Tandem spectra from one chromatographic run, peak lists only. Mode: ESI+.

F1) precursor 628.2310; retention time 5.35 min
150.9841 (17.8); 167.1110 (20.0); 168.9830 (15.2); 220.9580 (26.3); 222.0690 (19.0); 223.0861 (33.8); 224.9681 (100.0); 226.0230 (28.8); 227.0780 (24.2); 239.1320 (42.5);
240.1520 (15.3); 241.1520 (75.2); 242.0131 (17.7); 295.0130 (15.6); 299.0311 (40.3); 302.7921 (17.2); 371.2040 (36.5); 373.1811 (18.4)

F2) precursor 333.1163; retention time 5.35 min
81.1061 (33.2); 90.8840 (29.2); 98.9530 (29.8); 123.1300 (25.2); 135.0740 (54.0); 143.0580 (28.4); 159.0090 (31.0); 166.8110 (74.0); 167.1290 (35.9); 196.9100 (100.0);
202.0641 (24.7); 209.0530 (36.2); 214.9140 (24.1); 216.1310 (46.2); 273.0010 (48.2); 274.9510 (31.0); 287.0390 (52.0); 304.7420 (35.3)

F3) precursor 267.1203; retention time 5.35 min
56.9830 (35.5); 69.1010 (15.1); 81.0460 (19.1); 83.0280 (18.4); 84.9270 (89.6); 90.9560 (14.5); 95.0490 (21.3); 98.9320 (17.0); 102.8990 (17.6); 109.1180 (18.0);
148.9880 (11.3); 189.0690 (17.0); 198.8540 (12.8); 207.1120 (13.1); 221.0741 (16.0); 225.9160 (22.7); 244.0070 (100.0); 249.0800 (38.8)

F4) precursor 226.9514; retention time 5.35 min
54.9870 (99.7); 72.9930 (21.7); 83.0660 (48.9); 84.9041 (12.3); 90.9761 (100.0); 209.1270 (4.9)

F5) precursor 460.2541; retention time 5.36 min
123.0971 (23.3); 148.9360 (19.4); 149.9200 (18.4); 167.0790 (18.4); 215.8730 (14.3); 216.1951 (100.0); 221.0850 (17.5); 222.0010 (13.4); 225.0600 (28.1); 226.0950 (24.9);
239.2540 (12.8); 240.1251 (21.6); 246.0860 (91.3); 299.0610 (29.0); 299.9120 (21.7); 320.1631 (11.8); 360.1280 (21.0); 460.2610 (88.2)

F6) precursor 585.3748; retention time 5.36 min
84.0490 (14.6); 86.0900 (6.7); 102.0990 (86.3); 123.1290 (12.9); 166.1020 (13.2); 184.0621 (57.5); 202.0280 (60.2); 284.2940 (100.0); 285.1080 (6.3); 302.2121 (18.6);
324.0940 (7.2); 385.3070 (44.9); 385.7341 (11.1); 402.2271 (22.6); 445.4900 (6.5); 467.1440 (9.6); 467.5191 (11.8); 485.2140 (47.0)

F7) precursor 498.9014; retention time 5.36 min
84.0810 (6.1); 90.9510 (22.9); 114.9690 (5.4); 158.9151 (41.4); 168.8580 (7.5); 183.9751 (6.0); 202.1861 (9.0); 216.1080 (56.4); 226.8870 (100.0); 284.3300 (9.2);
284.9030 (18.6); 294.9540 (11.0); 298.0451 (7.7); 334.8480 (5.4); 363.0750 (7.9); 392.0350 (8.5); 430.8990 (7.9); 485.3250 (5.3)

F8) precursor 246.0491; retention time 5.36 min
54.9610 (18.5); 68.9970 (55.5); 72.9810 (26.9); 85.0080 (17.7); 98.9760 (84.9); 100.9960 (55.3); 102.0031 (74.9); 115.1030 (80.2); 144.9800 (24.9); 146.1460 (18.4);
161.9750 (27.3); 164.1160 (84.8); 189.0401 (28.7); 202.0480 (21.4); 204.0220 (100.0); 205.0220 (50.0); 221.9741 (19.0); 223.0080 (55.7)

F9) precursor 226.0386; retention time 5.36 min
54.9511 (100.0); 69.0160 (5.1); 79.0490 (12.5); 81.0210 (35.4); 95.0900 (4.0); 105.0070 (55.3); 146.9690 (6.7); 197.0220 (15.7); 208.9230 (5.2)

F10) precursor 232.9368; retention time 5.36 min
55.0151 (29.7); 56.9250 (92.8); 58.9610 (65.4); 84.9120 (48.7); 96.9830 (60.1); 105.0110 (38.7); 111.0450 (35.0); 132.9800 (30.8); 134.9421 (26.3); 144.9531 (37.3);
148.9060 (41.5); 158.9810 (72.9); 173.0891 (45.8); 191.0240 (36.0); 194.8400 (31.1); 204.9860 (100.0); 206.9640 (30.0); 215.0850 (96.4)

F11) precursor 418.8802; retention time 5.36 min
56.9370 (70.1); 71.0780 (100.0); 85.0400 (53.0); 90.9560 (85.2); 149.0561 (91.7); 164.1581 (24.9); 220.8970 (39.7); 234.1500 (26.3); 234.7311 (23.9); 282.7650 (30.1);
283.1260 (64.8); 288.8640 (24.2); 300.9110 (29.0); 302.9470 (31.9); 345.2400 (27.9); 350.9911 (50.4); 360.7211 (44.5); 400.8510 (49.0)

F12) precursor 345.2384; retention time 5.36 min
203.9070 (33.0); 221.9870 (100.0)

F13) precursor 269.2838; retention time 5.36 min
54.9320 (31.3); 57.0820 (7.6); 68.9930 (4.7); 81.0300 (5.8); 83.0970 (4.1); 98.9631 (100.0)

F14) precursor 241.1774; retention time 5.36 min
54.9081 (38.9); 56.9491 (69.2); 68.9270 (46.5); 71.0290 (27.5); 81.1070 (33.6); 83.0730 (51.6); 90.9500 (55.3); 95.0311 (28.0); 97.1080 (37.4); 104.9750 (72.5);
109.1210 (19.9); 114.0360 (26.0); 121.0140 (38.4); 171.0701 (22.3); 186.9960 (21.4); 198.9030 (21.9); 213.0841 (25.1); 223.1010 (100.0)

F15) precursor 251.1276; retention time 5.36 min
56.9421 (12.4); 58.9540 (100.0); 95.0510 (14.5); 99.0891 (24.5); 104.9881 (4.7); 120.0041 (9.3); 123.0950 (4.3); 135.0460 (4.3); 148.9850 (29.2); 152.9820 (8.7);
191.1090 (4.9); 222.9331 (4.0); 223.2470 (4.4); 227.8840 (4.7); 233.1160 (11.0)

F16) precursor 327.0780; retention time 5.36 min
57.0280 (8.3); 81.0930 (8.8); 84.0200 (13.3); 91.0320 (10.1); 98.9160 (24.1); 143.0831 (12.4); 145.0200 (6.4); 159.0740 (7.7); 163.8960 (8.2); 202.0630 (28.1);
216.0960 (7.6); 221.0551 (89.8); 224.9881 (46.0); 227.9191 (5.5); 228.2810 (8.5); 234.1160 (8.2); 239.1160 (100.0); 310.0251 (5.3)

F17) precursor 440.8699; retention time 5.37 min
90.9961 (24.2); 99.1141 (100.0); 158.9181 (8.7); 168.8340 (16.9); 213.1800 (4.9); 304.9010 (8.9); 315.0040 (8.5); 322.9471 (5.8); 352.0750 (29.1); 355.1100 (4.2);
372.8370 (12.4)

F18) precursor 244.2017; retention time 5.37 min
54.9470 (56.8); 56.9521 (10.2); 72.9751 (20.2); 81.0150 (7.2); 83.0861 (69.2); 84.9451 (100.0); 87.1000 (13.0); 102.1060 (24.7); 103.0670 (25.3); 104.0940 (18.2);
111.9871 (9.5); 144.1151 (27.5); 157.9440 (6.9); 159.8920 (24.3); 164.0410 (91.1); 201.9311 (8.0); 215.9310 (8.1); 226.0390 (36.5)

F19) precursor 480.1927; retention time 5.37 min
149.1751 (40.4); 169.0000 (56.7); 220.9890 (58.3); 222.9841 (100.0); 225.0550 (54.7); 226.2841 (61.7); 226.9650 (67.3); 229.1221 (54.5); 239.0990 (86.3); 241.1150 (56.2);
242.0710 (54.3); 243.1981 (44.3); 297.0410 (64.0); 300.8270 (62.5); 302.9211 (41.2); 344.2751 (40.8); 356.8791 (60.7); 372.8761 (59.9)

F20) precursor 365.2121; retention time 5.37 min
56.9750 (32.1); 57.9670 (50.7); 80.9410 (100.0); 90.9240 (56.6); 94.9890 (24.4); 102.0441 (53.6); 123.1320 (48.0); 143.0961 (90.4); 144.9980 (40.1); 160.8430 (37.0);
193.1351 (63.1); 202.0900 (39.3); 246.9871 (33.4); 262.9250 (28.2); 296.9341 (33.3); 346.0080 (38.7); 347.0310 (43.4); 347.3860 (24.8)

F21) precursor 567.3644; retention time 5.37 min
123.0031 (39.5); 134.1481 (18.8); 202.0750 (15.4); 283.9910 (11.8); 284.3000 (57.6); 311.1591 (12.3); 367.4090 (15.3); 421.3960 (21.0); 437.4100 (11.0); 449.5250 (11.6);
463.7770 (11.4); 485.2460 (100.0); 493.8881 (26.3); 495.8960 (22.4); 499.3170 (12.9); 507.0740 (12.7); 517.1581 (13.2); 539.4891 (15.7)

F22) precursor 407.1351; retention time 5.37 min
71.0890 (57.1); 155.8110 (30.2); 167.0270 (100.0); 206.9160 (32.0); 220.9830 (34.7); 229.9071 (36.7); 242.8470 (45.1); 271.9010 (36.4); 279.1891 (49.6); 285.2891 (41.1);
293.8241 (34.8); 306.9361 (39.6); 335.1040 (51.1); 339.7740 (34.1); 340.1671 (55.8); 350.1670 (30.9); 357.7771 (38.9); 380.0500 (31.5)

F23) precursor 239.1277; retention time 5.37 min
44.9021 (32.8); 56.9291 (12.3); 58.9250 (8.1); 70.9311 (6.0); 73.0110 (43.4); 83.0280 (6.5); 89.0370 (22.6); 90.9560 (61.0); 94.9430 (5.1); 105.0091 (20.8);
109.1361 (5.2); 119.0630 (7.1); 121.0990 (6.4); 123.1010 (12.4); 133.0441 (13.0); 149.1010 (6.8); 163.0961 (5.0); 221.0361 (100.0)

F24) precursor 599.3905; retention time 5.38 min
102.0721 (13.6); 123.1590 (4.7); 166.1040 (3.9); 184.1841 (37.1); 202.0960 (3.4); 216.1301 (30.5); 285.1331 (3.1); 298.2570 (41.6); 302.1100 (5.4); 385.2920 (15.9);
385.8080 (1.7); 467.5680 (1.9); 499.3531 (9.8); 599.3911 (100.0)

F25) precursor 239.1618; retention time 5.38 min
42.9550 (5.7); 54.9131 (7.5); 57.0291 (16.6); 69.0380 (8.4); 72.9510 (45.5); 83.0281 (8.6); 89.0650 (25.8); 90.9901 (83.2); 94.9830 (6.5); 97.1200 (5.5);
104.9010 (21.3); 109.0380 (7.6); 123.1480 (9.8); 133.1310 (9.6); 149.0320 (11.7); 151.0311 (13.3); 171.1160 (7.0); 221.0491 (100.0)

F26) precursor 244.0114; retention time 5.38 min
54.9071 (76.9); 56.9741 (22.7); 72.9700 (21.1); 80.9721 (14.3); 84.0710 (12.4); 84.9611 (100.0); 86.9840 (16.9); 103.0620 (34.5); 104.0841 (10.5); 123.0731 (20.6);
124.1450 (10.1); 144.0981 (34.9); 160.0210 (23.7); 164.0520 (76.4); 202.0611 (27.8); 203.1210 (13.2); 215.9610 (10.6); 226.0480 (38.0)

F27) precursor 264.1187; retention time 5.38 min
102.0920 (19.3); 123.0960 (10.8); 143.9981 (17.9); 144.8240 (4.2); 163.9760 (4.7); 202.0421 (6.2); 203.9921 (69.3); 206.0480 (4.7); 219.8270 (4.3); 221.1450 (9.0);
222.0480 (100.0); 246.0980 (10.4); 246.8340 (7.6)

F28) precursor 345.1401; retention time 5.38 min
62.0820 (7.8); 84.0670 (6.3); 98.9690 (5.6); 102.1021 (100.0); 128.0001 (4.1); 145.0470 (14.8); 184.1651 (4.9); 188.9730 (7.8); 204.1270 (9.7); 205.0490 (8.4);
206.1051 (14.6); 222.0390 (23.4); 223.0150 (28.2); 246.2031 (77.3)

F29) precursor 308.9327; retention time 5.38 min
58.9740 (100.0); 80.8911 (7.4); 91.0281 (36.6); 104.9540 (12.1); 117.0721 (5.6); 122.9110 (5.3); 172.9680 (14.1); 206.9930 (6.4); 241.0290 (7.9); 248.9240 (5.8);
259.0531 (4.8); 266.7860 (4.5); 282.8310 (4.2); 288.9691 (6.3); 290.9460 (4.3)

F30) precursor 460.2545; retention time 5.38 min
90.9630 (40.9); 123.1330 (52.1); 124.0430 (40.8); 149.0591 (64.1); 167.0350 (80.8); 216.1171 (86.5); 217.0230 (43.3); 221.0320 (53.9); 223.0120 (59.3); 225.0590 (100.0);
227.0010 (88.5); 238.9890 (52.9); 241.0800 (67.7); 246.0810 (80.1); 247.0490 (58.1); 297.1300 (42.6); 300.8971 (46.1); 361.1641 (37.2)

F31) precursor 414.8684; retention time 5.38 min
73.0080 (65.0); 80.8990 (32.5); 91.0260 (97.3); 119.0890 (37.2); 143.0110 (40.3); 210.8750 (11.3); 217.0131 (12.0); 220.8911 (89.5); 278.7190 (19.0); 279.1270 (14.9);
288.8881 (36.3); 327.0751 (12.8); 331.0011 (11.2); 333.3951 (11.7); 344.8260 (100.0); 345.1740 (59.4); 354.7970 (15.2); 364.7881 (18.1)

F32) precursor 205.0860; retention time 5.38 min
54.9201 (52.6); 57.0080 (11.9); 85.9611 (26.1); 88.0180 (10.5); 100.0411 (100.0); 118.0870 (5.4); 124.1140 (9.5); 144.9540 (7.0); 146.1851 (5.4); 148.0050 (36.7);
149.0830 (10.2); 149.9600 (24.2); 164.9390 (5.9); 166.1160 (7.6); 168.0921 (26.0); 174.0340 (12.3); 182.8691 (8.3); 189.1090 (6.6)

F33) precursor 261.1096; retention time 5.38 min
44.9020 (22.2); 54.9410 (20.4); 56.8971 (21.4); 80.9860 (100.0); 83.0890 (21.9); 105.0671 (19.3); 135.0880 (33.7); 148.9230 (21.4); 155.0161 (16.1); 159.0090 (20.9);
159.8161 (28.5); 187.0940 (29.2); 200.8880 (17.4); 203.2420 (21.6); 216.0890 (24.0); 219.1000 (18.3); 232.9761 (21.4); 242.9850 (24.7)

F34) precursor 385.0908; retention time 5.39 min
73.0390 (16.5); 91.0611 (13.2); 102.0650 (90.0); 123.0570 (24.9); 149.0240 (19.1); 167.0220 (17.3); 184.1730 (21.1); 202.0820 (24.3); 221.0571 (40.7); 225.0650 (100.0);
227.0250 (17.9); 234.2141 (19.2); 239.0081 (45.8); 285.2330 (12.3); 295.1291 (11.4); 299.0140 (28.9); 334.6900 (27.4); 335.2021 (23.6)

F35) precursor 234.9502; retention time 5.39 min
56.9380 (100.0); 68.9970 (5.4); 81.0301 (11.9); 94.9970 (5.9); 101.0610 (7.5); 102.0940 (26.2); 109.0590 (4.2); 123.1100 (26.9); 179.0730 (88.6)

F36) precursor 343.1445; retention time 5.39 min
56.9960 (9.4); 74.0111 (7.2); 90.9430 (17.4); 102.0720 (7.9); 123.0941 (13.6); 129.9701 (7.7); 144.1100 (26.9); 163.0930 (8.9); 164.0520 (8.7); 193.1941 (9.3);
201.9681 (29.3); 203.0361 (100.0); 220.0220 (62.1); 220.9730 (50.1); 244.2230 (11.7); 260.0600 (7.5); 326.9531 (18.6); 327.2761 (17.2)

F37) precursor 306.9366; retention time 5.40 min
58.9370 (4.4); 90.9550 (65.9); 98.9650 (8.8); 100.0040 (6.8); 102.0081 (6.7); 120.9330 (7.0); 123.0850 (6.2); 145.0170 (7.2); 164.0640 (4.4); 164.9480 (5.5);
170.9130 (100.0); 213.1090 (4.6); 218.9910 (4.1); 235.1090 (7.1); 247.1410 (5.0); 248.8311 (4.9); 278.8871 (7.1); 288.9691 (7.8)

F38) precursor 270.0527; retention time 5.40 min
54.9280 (39.5); 55.9830 (6.7); 71.0020 (6.1); 80.9920 (4.5); 83.0551 (5.1); 87.9930 (9.2); 99.0820 (100.0); 100.0600 (48.6); 125.1110 (4.5); 133.9500 (7.3);
158.0600 (10.1); 164.0181 (54.7)

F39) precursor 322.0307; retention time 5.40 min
56.9791 (17.6); 81.0031 (32.6); 84.9991 (17.3); 90.9940 (48.9); 99.0340 (20.6); 101.0070 (16.3); 102.0590 (86.9); 123.1340 (70.9); 143.0500 (51.9); 145.0831 (14.9);
159.0360 (27.9); 163.9620 (100.0); 193.1730 (41.0); 202.1070 (52.4); 215.1420 (26.2); 260.0690 (36.5); 286.1240 (16.5); 304.1100 (15.5)

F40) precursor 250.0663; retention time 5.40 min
56.9600 (21.3); 57.9641 (46.4); 81.0260 (57.1); 84.1080 (60.6); 99.0850 (79.5); 100.9430 (32.5); 102.0880 (48.8); 115.0140 (23.8); 123.1040 (48.2); 145.0340 (100.0);
159.0600 (37.0); 194.1290 (30.0); 201.9230 (44.2); 202.2550 (35.8); 204.0560 (51.1); 222.0260 (21.4); 227.0020 (37.0); 231.9870 (42.9)

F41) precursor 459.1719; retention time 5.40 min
102.0890 (10.9); 123.0830 (39.8); 148.9890 (17.9); 159.0280 (14.2); 166.9780 (14.9); 216.1600 (100.0); 221.0050 (9.5); 222.1250 (9.8); 225.0890 (25.3); 226.1241 (18.6);
239.0320 (19.0); 240.0770 (16.3); 246.1230 (89.9); 299.0370 (8.4); 300.1060 (17.8); 320.0681 (11.3); 360.1570 (26.7); 369.9561 (9.5)

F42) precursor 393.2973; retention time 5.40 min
81.1020 (21.4); 82.8960 (16.1); 83.9661 (25.3); 102.1250 (100.0); 120.1060 (35.4); 123.1200 (65.7); 142.1541 (14.2); 143.0621 (38.7); 184.1080 (29.3); 202.1351 (34.4);
203.1900 (24.0); 216.1601 (36.6); 246.2591 (31.6); 250.1671 (39.0); 260.0231 (14.8); 272.0930 (27.4); 281.2320 (29.0); 287.2140 (18.3)

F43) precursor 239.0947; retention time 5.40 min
44.9070 (9.6); 59.0590 (7.6); 72.9131 (23.6); 74.0440 (10.3); 86.0111 (23.7); 88.0040 (9.2); 90.9751 (50.1); 91.9810 (15.0); 99.0090 (32.3); 110.1431 (8.3);
116.8781 (17.0); 126.0930 (16.5); 155.9521 (23.6); 157.8890 (24.5); 168.0691 (11.0); 184.0510 (15.6); 211.9970 (15.6); 222.1040 (100.0)

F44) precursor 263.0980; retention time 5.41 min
54.9900 (34.1); 56.9261 (47.8); 64.9011 (69.3); 80.9260 (100.0); 83.0310 (45.7); 90.9281 (61.2); 95.1250 (66.9); 98.8681 (38.1); 123.1550 (35.5); 191.0450 (52.9);
201.8460 (42.9); 203.1300 (41.1); 204.0661 (86.7); 207.0270 (97.8); 216.9440 (41.0); 221.9471 (71.7); 234.8261 (41.9); 245.0730 (92.8)

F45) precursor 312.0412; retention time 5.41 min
72.9650 (10.6); 80.9561 (8.4); 90.9901 (70.6); 142.0330 (20.5); 164.1440 (11.1); 175.9520 (46.5); 202.0070 (9.5); 215.9281 (8.7); 221.0220 (50.7); 222.0401 (80.9);
225.0410 (39.6); 225.8000 (25.2); 226.1510 (23.1); 228.1370 (14.4); 239.1750 (47.3); 240.0110 (100.0); 243.8110 (8.8); 284.0800 (8.7)

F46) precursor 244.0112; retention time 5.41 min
54.9020 (16.0); 69.0011 (44.1); 73.0371 (23.1); 83.9390 (66.9); 84.9330 (14.6); 99.0901 (50.9); 101.0400 (48.4); 102.1220 (91.1); 115.0900 (100.0); 144.8600 (36.4);
146.0891 (17.8); 163.9720 (73.3); 189.0810 (46.2); 202.0100 (17.0); 204.0961 (46.4); 204.9910 (48.2); 222.0120 (14.6); 223.0371 (43.3)

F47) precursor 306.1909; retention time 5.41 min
56.9550 (10.4); 73.0301 (11.7); 81.0910 (8.1); 84.0141 (17.8); 88.9940 (9.8); 91.0160 (10.2); 99.0330 (100.0); 101.9420 (10.8); 112.9581 (26.3); 123.0921 (19.4);
143.1420 (15.9); 164.0480 (87.7); 165.0180 (90.7); 176.1120 (7.7); 182.9100 (29.1); 200.8150 (10.1); 265.0181 (8.7); 288.0641 (11.0)

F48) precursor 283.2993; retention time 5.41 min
54.9681 (11.0); 88.0380 (35.9); 142.0930 (100.0)

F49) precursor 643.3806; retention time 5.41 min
102.0590 (52.6); 123.0790 (23.5); 158.9221 (28.9); 183.9470 (61.2); 216.2190 (44.4); 228.2581 (47.6); 244.0200 (20.0); 259.9980 (66.3); 298.2620 (50.9); 342.1421 (100.0);
349.1021 (15.1); 360.0150 (15.6); 385.2160 (27.5); 459.1990 (27.6); 460.2750 (33.9); 467.3541 (21.5); 499.3781 (44.2); 503.1660 (18.4)

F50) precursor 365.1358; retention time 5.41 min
80.9730 (100.0); 83.0870 (23.6); 90.9880 (97.6); 95.0801 (22.0); 102.0370 (65.8); 145.0041 (27.1); 170.9710 (43.3); 184.0680 (26.4); 188.9781 (47.6); 202.0461 (50.6);
228.8571 (37.9); 246.9861 (37.4); 265.2520 (34.7); 268.8470 (37.3); 296.9680 (58.9); 300.9871 (28.4); 314.9791 (40.8); 336.8841 (32.3)

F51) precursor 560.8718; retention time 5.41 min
90.9830 (18.9); 158.8450 (7.9); 221.0180 (27.9); 226.9340 (6.3); 270.9030 (4.4); 288.8270 (100.0); 289.3220 (14.7); 299.0850 (6.6); 335.1200 (6.7); 356.6931 (7.1);
357.0700 (10.9); 397.0461 (5.8); 407.1590 (6.3); 417.1781 (5.9); 434.7860 (5.1); 443.1030 (4.6); 454.7430 (4.5); 457.0361 (4.3)

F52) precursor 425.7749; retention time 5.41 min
80.8791 (10.3); 90.9870 (21.9); 123.0251 (14.9); 184.0671 (15.6); 202.0611 (12.6); 221.8750 (16.5); 229.0200 (100.0); 234.9460 (9.0); 271.0480 (43.2); 285.0270 (11.8);
289.1251 (15.9); 289.8130 (15.1); 290.1950 (10.4); 349.0500 (19.5); 349.3810 (12.1); 376.1161 (8.5); 384.7190 (18.3); 385.0280 (12.2)

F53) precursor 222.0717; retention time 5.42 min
73.0500 (13.4); 74.0270 (7.9); 90.9641 (15.9); 92.0201 (10.6); 202.1230 (4.5); 204.0611 (100.0); 222.0710 (63.8)

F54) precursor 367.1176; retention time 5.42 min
58.9530 (5.4); 84.9540 (17.4); 90.9471 (6.6); 225.9921 (59.0); 231.0181 (7.2); 243.9810 (100.0); 270.9971 (6.2); 299.0010 (11.4)

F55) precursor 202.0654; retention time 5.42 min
56.9781 (5.3); 62.0051 (40.2); 84.0510 (13.3); 85.0500 (7.4); 99.0490 (11.8); 101.0640 (6.0); 102.0660 (100.0); 123.0900 (7.9); 145.0790 (20.1); 146.0571 (4.2)

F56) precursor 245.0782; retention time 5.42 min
54.9621 (7.3); 83.0640 (6.9); 84.0190 (11.7); 84.9660 (4.7); 99.0760 (6.3); 100.0560 (4.7); 125.9940 (4.5); 145.0461 (13.1); 165.0710 (4.1); 166.0640 (6.2);
202.1400 (6.8); 204.0121 (100.0); 222.0231 (72.9); 227.0670 (6.0)

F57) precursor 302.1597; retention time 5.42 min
54.9130 (4.9); 57.9841 (8.4); 62.0231 (8.8); 80.9741 (6.3); 99.0640 (47.4); 102.1031 (100.0); 123.1200 (38.8); 144.9951 (4.7); 161.9730 (10.8); 202.0780 (24.2);
213.1070 (7.6); 302.1631 (66.4)

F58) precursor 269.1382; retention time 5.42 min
54.9330 (34.7); 55.9170 (12.0); 57.0111 (30.6); 58.9310 (6.4); 70.9200 (10.9); 80.9990 (6.8); 85.1020 (5.8); 88.0980 (7.6); 99.0240 (100.0); 99.9970 (55.4);
133.9781 (7.6); 135.1260 (6.8); 158.0490 (20.7); 163.9670 (65.4); 196.2090 (7.6); 197.9430 (8.9); 228.2900 (5.9); 228.9831 (7.8)

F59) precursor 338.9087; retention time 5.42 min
80.9880 (12.3); 82.9461 (11.8); 91.0200 (26.6); 105.0850 (7.8); 134.9700 (16.7); 142.9580 (5.4); 144.8730 (5.6); 172.9580 (6.7); 203.0531 (19.6); 215.0050 (7.7);
221.0010 (17.9); 242.8750 (26.8); 246.2650 (6.3); 270.8930 (100.0); 280.8920 (10.8); 310.8240 (11.6); 311.2690 (7.6); 321.2680 (5.6)

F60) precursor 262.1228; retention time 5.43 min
54.9791 (8.0); 90.8901 (7.1); 99.0140 (29.7); 123.1011 (6.9); 130.9981 (6.4); 146.0010 (6.5); 148.0220 (7.0); 159.8220 (11.2); 164.0300 (34.7); 176.2251 (9.7);
202.0421 (100.0); 204.0451 (30.3); 207.7971 (8.6); 215.7930 (17.3); 220.0130 (91.9); 221.9890 (21.0); 244.0900 (31.9); 244.8060 (6.7)

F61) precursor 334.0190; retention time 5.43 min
80.9120 (8.6); 85.0131 (5.0); 91.0390 (5.3); 102.0330 (4.1); 123.1410 (7.2); 135.0911 (4.8); 143.1240 (4.5); 154.0660 (4.7); 158.9730 (4.4); 164.1701 (27.0);
192.8800 (32.1); 197.0580 (7.7); 210.8900 (100.0); 228.9270 (7.5); 244.1711 (5.6); 266.1821 (4.9); 272.2711 (5.6); 283.7910 (5.5)

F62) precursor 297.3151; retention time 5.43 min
54.9780 (16.0); 56.9920 (13.6); 69.0790 (9.0); 70.9890 (5.6); 72.9710 (29.8); 74.0940 (4.8); 81.0490 (9.6); 83.0471 (4.8); 85.0840 (5.7); 91.0451 (24.7);
92.0830 (5.4); 93.0880 (10.8); 225.1190 (39.0); 226.0690 (20.3); 227.0520 (100.0); 229.0200 (16.8); 281.0430 (8.4); 282.9320 (13.6)

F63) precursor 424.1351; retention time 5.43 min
56.9350 (4.2); 80.9030 (5.8); 99.0720 (100.0); 102.0001 (19.8); 123.1590 (18.1); 209.9410 (5.6); 243.9840 (6.1); 287.8570 (7.5); 300.8570 (7.0); 302.1390 (6.2);
324.2881 (7.1); 334.6521 (4.2); 352.0930 (7.6); 355.7270 (11.2); 372.7301 (4.5); 406.0460 (5.0); 424.1410 (25.9)

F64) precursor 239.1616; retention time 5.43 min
58.9641 (11.1); 72.9780 (21.0); 80.8760 (11.8); 86.0380 (11.5); 88.9860 (14.5); 91.0070 (45.5); 92.0350 (17.8); 98.9180 (40.2); 102.9640 (10.6); 116.8700 (10.5);
125.1431 (11.8); 133.1141 (11.3); 155.9010 (28.3); 158.1301 (23.6); 183.8641 (23.0); 211.9991 (16.2); 213.9421 (15.6); 222.0810 (100.0)

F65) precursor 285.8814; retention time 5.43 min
81.0940 (85.7); 84.9330 (72.1); 86.0110 (100.0); 90.9270 (34.0); 102.1410 (27.0); 112.9270 (25.7); 123.1040 (93.2); 142.1240 (26.2); 145.0810 (32.9); 162.9140 (40.1);
164.0550 (49.5); 213.9470 (38.6); 217.0650 (29.8); 226.0531 (53.9); 228.1960 (25.9); 244.2540 (85.4); 267.9810 (42.8); 269.9550 (47.4)

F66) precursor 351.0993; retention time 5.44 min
80.9220 (46.9); 90.9690 (97.3); 99.0480 (24.3); 101.0190 (92.4); 102.0830 (17.1); 104.9570 (21.4); 202.0320 (33.5); 215.0920 (23.7); 228.0470 (100.0); 242.9150 (21.3);
243.2250 (18.2); 246.0320 (17.2); 251.1720 (22.3); 258.9250 (19.8); 283.0710 (18.6); 292.8921 (23.1); 322.9110 (20.5); 351.1030 (74.0)

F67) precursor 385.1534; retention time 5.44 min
72.9530 (21.1); 91.0721 (16.7); 102.0881 (17.6); 149.0420 (24.9); 166.9790 (31.8); 221.1141 (20.2); 223.0531 (38.8); 224.9470 (59.5); 226.0540 (23.0); 227.1221 (100.0);
228.9590 (15.2); 239.0410 (45.8); 240.1550 (15.1); 240.9841 (48.3); 246.1401 (14.0); 297.1460 (19.3); 298.9890 (17.7); 301.0660 (36.1)

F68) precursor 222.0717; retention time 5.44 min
72.9760 (29.1); 73.9570 (6.0); 75.0161 (12.9); 89.0980 (4.7); 91.0950 (26.9); 92.9970 (12.3); 94.9911 (4.3); 100.1250 (6.1); 109.1140 (4.7); 148.9070 (100.0);
179.0150 (4.7); 205.0850 (32.9); 209.0040 (10.6)

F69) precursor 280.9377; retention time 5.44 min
57.0210 (17.1); 72.9950 (43.5); 80.9550 (13.9); 83.0040 (56.0); 89.0801 (9.6); 91.1150 (51.4); 144.9030 (41.5); 150.9940 (12.4); 175.0810 (10.2); 208.9180 (14.7);
213.0151 (9.4); 220.8111 (14.5); 222.9570 (13.4); 229.1130 (9.0); 231.0280 (11.7); 262.9141 (10.1); 264.9250 (30.5); 267.0610 (100.0)

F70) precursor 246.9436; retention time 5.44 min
56.9660 (4.9); 85.0350 (4.1); 100.1180 (41.4); 109.0901 (5.1); 115.9970 (4.7); 149.0371 (6.0); 167.9971 (7.0); 174.9931 (4.1); 201.2090 (4.9); 205.0601 (6.2);
218.9931 (7.0); 223.9971 (100.0); 229.0690 (8.8)

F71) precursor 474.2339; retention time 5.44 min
83.9891 (5.5); 99.0540 (4.3); 123.1580 (25.4); 159.0431 (4.3); 164.1000 (6.8); 176.0350 (8.3); 215.8130 (4.9); 216.1891 (100.0); 220.0120 (14.3); 233.8041 (7.5);
242.2111 (5.2); 260.0960 (53.0); 299.0860 (5.7); 333.2010 (7.9); 350.0140 (7.5)

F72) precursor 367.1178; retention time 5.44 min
58.9280 (15.5); 82.9721 (7.9); 84.9291 (16.9); 101.0351 (100.0); 114.9171 (11.0); 123.1480 (13.6); 142.0001 (8.0); 208.9060 (17.1); 225.7880 (17.5); 226.1010 (10.2);
226.9990 (29.2); 243.2120 (8.9); 244.0190 (84.8); 244.8280 (39.0); 245.1290 (46.4); 299.7380 (15.5); 317.7910 (12.4); 350.1600 (15.2)

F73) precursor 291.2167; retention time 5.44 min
56.9180 (100.0); 58.9130 (28.4); 64.9040 (25.4); 82.9440 (31.0); 84.1040 (22.1); 84.9460 (24.0); 89.1181 (21.0); 90.9851 (41.6); 99.0650 (21.5); 109.0720 (25.5);
120.9940 (25.9); 123.0750 (31.0); 128.9141 (22.3); 160.9250 (24.1); 178.8791 (22.3); 222.8440 (24.4); 245.0630 (19.3); 273.0700 (43.0)

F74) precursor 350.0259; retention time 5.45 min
80.9760 (16.6); 84.0031 (10.6); 99.0390 (17.3); 102.0190 (13.9); 123.0841 (62.6); 143.1000 (31.3); 144.9751 (25.5); 147.8970 (8.4); 158.9590 (17.0); 163.9830 (47.1);
175.9601 (8.2); 184.1620 (7.9); 202.0400 (100.0); 216.0730 (72.3); 228.1690 (10.9); 241.8681 (20.7); 243.0880 (11.9); 250.1170 (24.0)

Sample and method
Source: Homo sapiens
Acquired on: Orbitrap Eclipse
Preparation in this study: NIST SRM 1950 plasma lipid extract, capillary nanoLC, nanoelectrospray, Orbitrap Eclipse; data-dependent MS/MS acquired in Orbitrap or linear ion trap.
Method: MS/MS in quadrupole linear ion trap
Material: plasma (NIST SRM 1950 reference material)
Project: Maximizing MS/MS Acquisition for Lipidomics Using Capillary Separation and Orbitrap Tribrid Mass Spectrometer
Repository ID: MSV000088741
